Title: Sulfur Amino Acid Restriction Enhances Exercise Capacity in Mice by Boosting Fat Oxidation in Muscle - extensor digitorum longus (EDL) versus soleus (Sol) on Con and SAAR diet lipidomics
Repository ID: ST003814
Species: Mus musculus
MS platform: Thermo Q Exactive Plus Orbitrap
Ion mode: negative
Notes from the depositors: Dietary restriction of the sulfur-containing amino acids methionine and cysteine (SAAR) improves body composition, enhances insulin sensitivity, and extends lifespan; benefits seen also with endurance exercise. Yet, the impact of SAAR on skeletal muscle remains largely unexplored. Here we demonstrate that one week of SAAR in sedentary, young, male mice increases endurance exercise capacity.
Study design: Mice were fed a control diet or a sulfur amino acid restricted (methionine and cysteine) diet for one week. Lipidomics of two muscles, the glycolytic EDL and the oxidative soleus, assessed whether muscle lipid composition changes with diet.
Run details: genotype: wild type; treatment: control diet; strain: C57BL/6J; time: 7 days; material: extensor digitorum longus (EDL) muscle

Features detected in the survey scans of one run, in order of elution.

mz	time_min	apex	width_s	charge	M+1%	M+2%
688.554	15.52	2.8e5	14	1	38	-
696.578	15.52	2.5e5	11	1	69	-
710.594	15.52	2.1e5	8	-	-	-
592.530	15.52	2.0e5	11	-	-	-
840.658	15.52	2.0e5	10	-	-	-
658.517	15.52	2.0e5	10	-	-	-
696.614	15.52	1.9e5	22	-	-	-
671.542	15.52	1.3e5	12	-	-	-
521.494	15.52	1.2e5	7	-	-	-
932.318	15.55	7.0e5	11	1	45	-
890.728	15.55	5.3e5	17	1	70	-
830.693	15.55	4.7e5	17	-	-	-
876.574	15.55	3.8e5	11	-	-	-
775.592	15.55	3.5e5	6	-	-	-
816.658	15.55	2.2e5	10	1	80	-
733.498	15.55	1.8e5	10	-	-	-
680.583	15.55	1.3e5	8	-	-	-
666.569	15.55	1.2e5	8	-	-	-
591.534	15.55	1.1e5	10	-	-	-
857.677	15.57	7.3e5	28	-	-	-
627.304	15.57	2.9e5	8	1	51	-
940.565	15.57	2.5e5	10	1	56	-
567.281	15.57	2.3e5	8	-	-	-
946.917	15.57	2.2e5	11	-	-	-
568.283	15.57	1.5e5	6	-	-	-
775.871	15.57	1.3e5	8	-	-	-
693.604	15.57	1.0e5	8	-	-	-
517.406	15.59	5.0e5	11	1	32	-
806.626	15.59	3.5e5	11	1	74	-
839.559	15.59	2.4e5	14	-	-	-
799.565	15.59	1.2e5	7	-	-	-
861.538	15.62	2.3e5	10	-	-	-
481.426	15.62	2.3e5	14	-	-	-
653.527	15.64	8.8e5	15	1	44	43
725.560	15.64	6.7e5	21	-	-	-
748.387	15.64	5.5e5	11	1	47	-
831.695	15.64	2.6e5	14	-	-	-
491.484	15.64	2.1e5	12	-	-	-
628.045	15.64	1.6e5	10	-	-	-
652.530	15.64	1.6e5	12	-	-	-
948.677	15.64	1.4e5	7	-	-	-
860.639	15.66	7.5e5	12	-	-	-
869.646	15.66	6.5e5	7	1	44	-
834.526	15.66	5.3e5	17	1	53	32
675.561	15.66	4.8e5	11	1	44	27
995.787	15.66	3.2e5	8	1	54	-
764.562	15.66	3.1e5	17	1	51	-
979.701	15.66	2.9e5	7	-	-	-
922.652	15.66	2.7e5	17	1	50	-
773.533	15.66	2.3e5	12	-	-	-
840.577	15.66	2.3e5	56	1	62	-
740.561	15.66	2.1e5	10	-	-	-
837.642	15.66	2.1e5	6	-	-	-
345.156	15.66	1.6e5	11	-	-	-
731.608	15.66	1.6e5	25	-	-	-
417.213	15.66	1.3e5	14	-	-	-
211.098	15.66	1.2e5	11	-	-	-
331.140	15.66	1.1e5	10	-	-	-
377.086	15.68	1.0e6	8	-	-	-
753.564	15.68	9.8e5	8	-	-	-
651.477	15.68	7.4e5	7	1	44	-
411.158	15.68	7.3e5	7	-	-	-
864.577	15.68	7.3e5	117	1	63	-
669.514	15.68	6.3e5	8	1	46	-
404.105	15.68	5.4e5	7	-	-	-
774.637	15.68	5.3e5	14	-	-	-
900.573	15.68	5.0e5	8	1	56	-
309.102	15.68	4.8e5	12	-	-	-
671.491	15.68	4.1e5	7	-	-	-
245.103	15.68	4.0e5	11	-	-	-
337.237	15.68	3.6e5	10	-	-	-
997.763	15.68	3.6e5	11	1	60	-
379.083	15.68	3.6e5	7	-	-	-
365.268	15.68	3.5e5	8	-	-	-
243.124	15.68	3.1e5	12	-	-	-
733.566	15.68	2.9e5	12	1	59	-
249.150	15.68	2.8e5	10	-	-	-
273.135	15.68	2.8e5	14	-	-	-
490.302	15.68	2.7e5	11	-	-	-
816.575	15.68	2.7e5	39	-	-	-
728.644	15.68	2.7e5	12	-	-	-
872.544	15.68	2.7e5	15	-	-	-
204.904	15.68	2.6e5	11	-	-	-
397.227	15.68	2.6e5	10	-	-	-
644.473	15.68	2.6e5	7	-	-	-
279.164	15.68	2.6e5	8	-	-	-
701.514	15.68	2.5e5	8	-	-	-
982.719	15.68	2.4e5	10	-	-	-
201.077	15.68	2.4e5	11	-	-	-
698.606	15.68	2.3e5	18	-	-	-
201.905	15.68	2.3e5	10	-	-	-
808.280	15.68	2.2e5	6	-	-	-
315.181	15.68	2.2e5	12	-	-	-
678.497	15.68	2.2e5	6	-	-	-
659.550	15.68	2.2e5	18	-	-	-
852.574	15.68	2.1e5	8	-	-	-
273.098	15.68	2.0e5	17	-	-	-
981.768	15.68	2.0e5	8	-	-	-
668.516	15.68	1.9e5	10	-	-	-
828.657	15.68	1.9e5	10	-	-	-
281.176	15.68	1.9e5	15	-	-	-
691.662	15.68	1.9e5	15	-	-	-
313.239	15.68	1.8e5	15	-	-	-
503.250	15.68	1.8e5	8	-	-	-
956.707	15.68	1.8e5	10	-	-	-
255.088	15.68	1.6e5	12	-	-	-
241.145	15.68	1.5e5	17	-	-	-
259.082	15.68	1.4e5	7	-	-	-
287.150	15.68	1.4e5	11	-	-	-
343.213	15.68	1.4e5	10	-	-	-
259.155	15.68	1.3e5	11	-	-	-
321.211	15.68	1.3e5	8	-	-	-
343.140	15.68	1.2e5	7	-	-	-
271.192	15.68	1.2e5	12	-	-	-
331.177	15.68	1.1e5	11	-	-	-
967.763	15.68	1.0e5	18	-	-	-
806.571	15.71	7.5e5	8	1	56	-
653.550	15.71	7.4e5	8	1	39	-
341.109	15.71	6.8e5	11	-	-	-
701.614	15.71	6.0e5	21	1	40	-
309.175	15.71	5.9e5	10	-	-	-
242.176	15.71	5.5e5	10	-	-	-
626.530	15.71	5.3e5	7	-	-	-
571.498	15.71	4.6e5	11	1	30	-
353.201	15.71	4.5e5	7	-	-	-
333.156	15.71	4.1e5	11	-	-	-
463.284	15.71	4.0e5	8	-	-	-
784.547	15.71	4.0e5	6	-	-	-
744.591	15.71	4.0e5	17	-	-	-
236.106	15.71	3.7e5	22	-	-	-
717.573	15.71	3.7e5	10	-	-	-
285.207	15.71	3.4e5	14	-	-	-
615.443	15.71	3.4e5	10	1	54	-
201.113	15.71	3.3e5	11	-	-	-
628.483	15.71	3.2e5	7	-	-	-
832.642	15.71	3.2e5	10	-	-	-
215.129	15.71	3.1e5	8	-	-	-
243.160	15.71	3.0e5	11	-	-	-
830.630	15.71	3.0e5	10	1	45	-
231.088	15.71	2.9e5	12	-	-	-
229.145	15.71	2.8e5	11	-	-	-
259.119	15.71	2.5e5	14	-	-	-
973.812	15.71	2.4e5	8	-	-	-
413.155	15.71	2.3e5	7	-	-	-
241.108	15.71	2.3e5	12	-	-	-
271.119	15.71	2.1e5	15	-	-	-
257.176	15.71	2.1e5	8	-	-	-
315.145	15.71	2.0e5	11	-	-	-
329.161	15.71	2.0e5	12	-	-	-
955.845	15.71	1.9e5	14	-	-	-
761.929	15.71	1.9e5	22	-	-	-
981.710	15.71	1.9e5	8	-	-	-
749.705	15.71	1.8e5	12	-	-	-
231.124	15.71	1.8e5	8	-	-	-
301.166	15.71	1.7e5	12	-	-	-
671.586	15.71	1.7e5	14	-	-	-
513.325	15.71	1.7e5	6	-	-	-
217.108	15.71	1.7e5	15	-	-	-
734.947	15.71	1.6e5	14	-	-	-
271.155	15.71	1.6e5	8	-	-	-
200.950	15.71	1.6e5	7	-	-	-
661.651	15.71	1.5e5	35	-	-	-
979.743	15.71	1.5e5	29	-	-	-
463.378	15.71	1.5e5	8	-	-	-
285.134	15.71	1.5e5	11	-	-	-
794.688	15.71	1.5e5	7	-	-	-
789.735	15.71	1.5e5	12	-	-	-
285.171	15.71	1.5e5	10	-	-	-
301.202	15.71	1.5e5	11	-	-	-
255.124	15.71	1.4e5	10	-	-	-
949.765	15.71	1.4e5	21	-	-	-
227.129	15.71	1.3e5	11	-	-	-
357.156	15.71	1.3e5	18	-	-	-
289.129	15.71	1.3e5	11	-	-	-
283.192	15.71	1.3e5	24	-	-	-
543.442	15.71	1.3e5	7	-	-	-
431.229	15.71	1.2e5	12	-	-	-
245.140	15.71	1.2e5	8	-	-	-
387.203	15.71	1.2e5	7	-	-	-
313.130	15.71	1.1e5	7	-	-	-
213.113	15.71	1.1e5	19	-	-	-
269.140	15.71	1.1e5	15	-	-	-
598.517	15.73	8.3e5	15	1	37	-
650.574	15.73	7.7e5	11	1	44	-
473.400	15.73	5.2e5	6	-	-	-
771.632	15.73	4.8e5	7	-	-	-
215.093	15.73	4.5e5	11	-	-	-
831.662	15.73	4.2e5	7	-	-	-
903.633	15.73	3.1e5	7	1	52	-
257.140	15.73	3.1e5	12	-	-	-
728.534	15.73	2.9e5	10	-	-	-
294.179	15.73	2.7e5	19	-	-	-
229.108	15.73	2.6e5	12	-	-	-
227.093	15.73	2.4e5	15	-	-	-
202.903	15.73	2.2e5	12	-	-	-
926.590	15.73	2.1e5	7	-	-	-
299.187	15.73	2.1e5	12	-	-	-
257.103	15.73	2.1e5	11	-	-	-
287.114	15.73	2.0e5	15	-	-	-
301.130	15.73	1.8e5	11	-	-	-
730.612	15.73	1.8e5	15	-	-	-
373.187	15.73	1.5e5	15	-	-	-
317.161	15.73	1.5e5	19	-	-	-
341.161	15.73	1.4e5	10	-	-	-
357.192	15.73	1.4e5	15	-	-	-
243.088	15.73	1.4e5	12	-	-	-
277.145	15.73	1.3e5	10	-	-	-
663.968	15.73	1.2e5	19	-	-	-
854.673	15.73	1.2e5	14	-	-	-
602.529	15.75	9.5e5	6	1	41	-
790.632	15.75	3.9e5	15	1	51	-
758.572	15.75	2.5e5	10	-	-	-
775.642	15.75	2.0e5	11	-	-	-
566.552	15.75	1.8e5	14	-	-	-
998.867	15.75	1.3e5	15	-	-	-
728.596	15.78	4.2e5	7	-	-	-
761.592	15.78	1.7e5	38	-	-	-
768.672	15.78	1.5e5	8	-	-	-
673.575	15.78	1.5e5	7	-	-	-
646.556	15.78	1.5e5	7	-	-	-
725.620	15.80	9.0e5	14	-	-	-
797.649	15.80	5.2e5	11	-	-	-
929.648	15.80	3.2e5	11	1	90	71
664.966	15.80	2.4e5	29	-	-	-
223.029	15.80	1.6e5	15	-	-	-
797.596	15.80	1.6e5	25	-	-	-
670.600	15.80	1.6e5	7	-	-	-
831.557	15.80	1.5e5	28	-	-	-
958.629	15.80	1.4e5	6	-	-	-
819.651	15.80	1.0e5	8	-	-	-
880.647	15.80	1.0e5	11	-	-	-
754.547	15.82	2.7e5	27	1	45	-
645.620	15.82	2.1e5	8	-	-	-
211.134	15.82	9.8e4	71	-	-	-
861.592	15.85	5.2e5	34	-	-	-
597.583	15.85	2.6e5	11	-	-	-
553.448	15.85	2.2e5	8	-	-	-
676.589	15.85	1.6e5	8	-	-	-
916.626	15.85	1.1e5	6	-	-	-
741.321	15.87	6.8e5	17	1	35	-
723.537	15.87	6.0e5	11	1	68	-
702.496	15.87	5.5e5	11	1	44	-
887.657	15.87	3.4e5	14	1	61	-
745.707	15.87	3.4e5	11	1	62	-
563.552	15.87	3.0e5	10	1	37	-
719.485	15.87	1.1e5	7	-	-	-
819.789	15.87	1.1e5	18	-	-	-
860.638	15.89	7.9e5	14	-	-	-
743.528	15.89	6.8e5	8	1	48	-
824.663	15.89	6.0e5	14	1	42	-
594.547	15.89	5.2e5	10	-	-	-
578.553	15.89	5.1e5	13	1	39	-
714.302	15.89	3.7e5	20	1	31	38
685.506	15.89	2.5e5	10	1	60	-
609.560	15.89	2.3e5	11	1	46	-
966.687	15.89	2.2e5	11	1	46	-
505.499	15.89	1.9e5	10	-	-	-
727.932	15.89	1.9e5	7	-	-	-
677.548	15.89	1.7e5	6	-	-	-
729.173	15.89	1.3e5	7	-	-	-
713.621	15.89	1.2e5	10	1	64	-
907.607	15.89	1.0e5	7	-	-	-
695.528	15.92	5.3e5	10	1	40	-
786.519	15.92	4.7e5	13	1	54	-
813.539	15.92	3.1e5	13	1	47	-
698.504	15.92	2.9e5	17	-	-	-
892.566	15.92	2.7e5	10	1	45	-
818.592	15.92	2.4e5	83	-	-	-
769.622	15.92	1.6e5	7	1	58	-
872.543	15.92	1.1e5	60	-	-	-
789.524	15.92	1.1e5	13	-	-	-
627.477	15.94	5.0e5	10	-	-	-
537.489	15.94	3.9e5	35	-	-	-
629.475	15.94	1.5e5	8	-	-	-
803.750	15.94	1.4e5	22	-	-	-
694.532	15.94	1.3e5	8	-	-	-
697.504	15.94	1.1e5	17	-	-	-
719.691	15.96	1.6e5	11	1	68	-
538.520	15.99	2.2e5	10	-	-	-
738.661	15.99	1.9e5	11	-	-	-
862.594	15.99	1.7e5	31	-	-	-
956.661	15.99	1.7e5	14	1	69	-
681.528	15.99	1.3e5	7	-	-	-
836.539	15.99	1.1e5	21	-	-	-
710.315	15.99	9.9e4	165	-	-	-
746.572	16.01	2.9e5	7	1	42	-
701.494	16.01	2.3e5	6	-	-	-
769.544	16.01	1.6e5	10	1	44	-
850.611	16.01	1.6e5	8	1	65	-
647.635	16.01	1.5e5	15	1	55	-
538.492	16.01	1.5e5	32	-	-	-
924.675	16.03	4.1e5	10	1	49	-
782.650	16.03	3.3e5	10	1	53	-
897.708	16.03	1.9e5	10	1	56	-
772.526	16.03	1.1e5	18	-	-	-
702.604	16.06	2.9e5	8	1	46	-
984.742	16.06	2.0e5	10	1	77	-
850.669	16.06	1.7e5	6	-	-	-
748.521	16.06	1.7e5	11	-	-	-
891.719	16.06	1.6e5	10	1	54	-
775.755	16.06	1.6e5	14	-	-	-
950.692	16.08	7.5e5	11	1	59	17
800.661	16.08	7.3e5	8	1	49	-
884.579	16.08	6.1e5	10	1	47	-
863.660	16.08	5.1e5	13	1	59	24
721.545	16.08	4.0e5	10	1	45	-
745.544	16.08	2.7e5	8	-	-	-
639.522	16.08	2.3e5	11	1	43	-
683.625	16.08	2.2e5	14	1	37	35
813.599	16.08	2.1e5	17	1	41	-
704.512	16.08	1.7e5	13	-	-	-
680.512	16.08	1.6e5	11	-	-	-
956.712	16.08	1.3e5	7	-	-	-
860.536	16.08	1.2e5	8	-	-	-
687.523	16.08	1.1e5	7	-	-	-
663.521	16.08	1.1e5	7	-	-	-
966.582	16.08	1.0e5	6	-	-	-
941.695	16.10	6.1e5	13	1	78	35
808.665	16.10	6.0e5	10	1	45	20
710.643	16.10	5.5e5	11	1	54	-
900.670	16.10	3.3e5	21	1	57	-
596.564	16.10	2.4e5	7	-	-	-
724.517	16.10	2.3e5	8	-	-	-
834.664	16.10	1.5e5	11	-	-	-
822.602	16.10	1.4e5	17	-	-	-
926.647	16.10	1.2e5	10	-	-	-
917.648	16.10	1.2e5	10	1	81	-
754.577	16.13	9.4e5	20	1	45	-
835.646	16.13	6.2e5	14	-	-	-
653.493	16.13	4.2e5	11	1	55	39
785.644	16.13	1.6e5	10	-	-	-
858.601	16.13	1.4e5	13	-	-	-
649.589	16.13	1.1e5	27	-	-	-
692.343	16.13	1.0e5	7	-	-	-
828.594	16.15	6.1e5	14	1	60	22
862.660	16.15	2.4e5	14	-	-	-
689.683	16.15	2.0e5	10	1	55	-
477.393	16.15	1.5e5	8	-	-	-
854.591	16.15	1.1e5	8	-	-	-
969.610	16.15	1.1e5	7	-	-	-
833.761	16.15	1.0e5	22	-	-	-
954.688	16.17	4.7e5	11	1	57	-
661.440	16.17	4.5e5	11	1	53	-
997.856	16.17	3.9e5	14	1	64	22
885.709	16.17	3.6e5	11	-	-	-
615.443	16.17	1.5e5	7	-	-	-
573.489	16.17	1.5e5	8	-	-	-
973.810	16.17	1.4e5	11	1	74	56
877.665	16.17	9.9e4	7	-	-	-
610.579	16.20	8.3e5	10	1	40	-
805.766	16.22	1.7e5	15	1	49	-
807.633	16.22	1.7e5	15	1	46	-
713.537	16.22	1.4e5	14	-	-	-
733.708	16.22	1.1e5	13	-	-	-
421.406	16.22	1.1e5	17	-	-	-
930.641	16.22	1.0e5	6	-	-	-
690.607	16.22	9.9e4	7	-	-	-
820.645	16.24	4.6e5	8	1	55	37
479.484	16.24	4.0e5	54	1	38	-
501.432	16.24	3.6e5	10	1	38	-
742.576	16.24	2.3e5	10	-	-	-
713.622	16.24	2.0e5	14	1	65	-
886.592	16.24	1.7e5	18	-	-	-
823.740	16.24	1.6e5	7	1	62	-
977.730	16.24	1.6e5	31	1	62	-
637.592	16.24	1.3e5	10	-	-	-
752.552	16.24	1.3e5	7	-	-	-
817.581	16.24	1.2e5	101	-	-	-
569.437	16.24	1.1e5	57	-	-	-
851.771	16.24	1.0e5	14	1	76	-
844.689	16.27	8.8e5	8	1	46	13
670.532	16.27	5.3e5	10	-	-	-
647.484	16.27	5.3e5	8	1	45	34
592.568	16.27	5.0e5	8	1	41	-
827.598	16.27	4.9e5	13	-	-	-
798.603	16.27	4.4e5	11	1	47	-
673.504	16.27	3.8e5	15	-	-	-
653.470	16.27	1.7e5	6	-	-	-
701.323	16.27	1.5e5	7	1	56	-
730.339	16.27	1.4e5	8	-	-	-
665.537	16.27	1.4e5	15	-	-	-
646.487	16.27	1.2e5	8	-	-	-
474.286	16.27	1.1e5	240	-	-	-
608.564	16.27	1.0e5	6	-	-	-
762.510	16.29	2.9e5	94	-	-	-
926.688	16.29	2.5e5	13	1	57	-
847.663	16.29	2.0e5	10	-	-	-
791.749	16.29	1.3e5	17	1	56	-
728.343	16.29	1.3e5	8	-	-	-
689.538	16.29	9.9e4	6	-	-	-
806.605	16.31	4.3e5	15	-	-	-
624.558	16.31	2.0e5	24	1	51	-
546.526	16.31	1.4e5	8	-	-	-
549.525	16.31	1.2e5	39	-	-	-
819.595	16.31	1.1e5	97	-	-	-
746.640	16.34	1.6e5	22	-	-	-
257.819	16.34	1.3e5	14	-	-	-
591.454	16.34	1.2e5	7	-	-	-
888.670	16.34	1.2e5	8	-	-	-
255.822	16.34	1.1e5	14	-	-	-
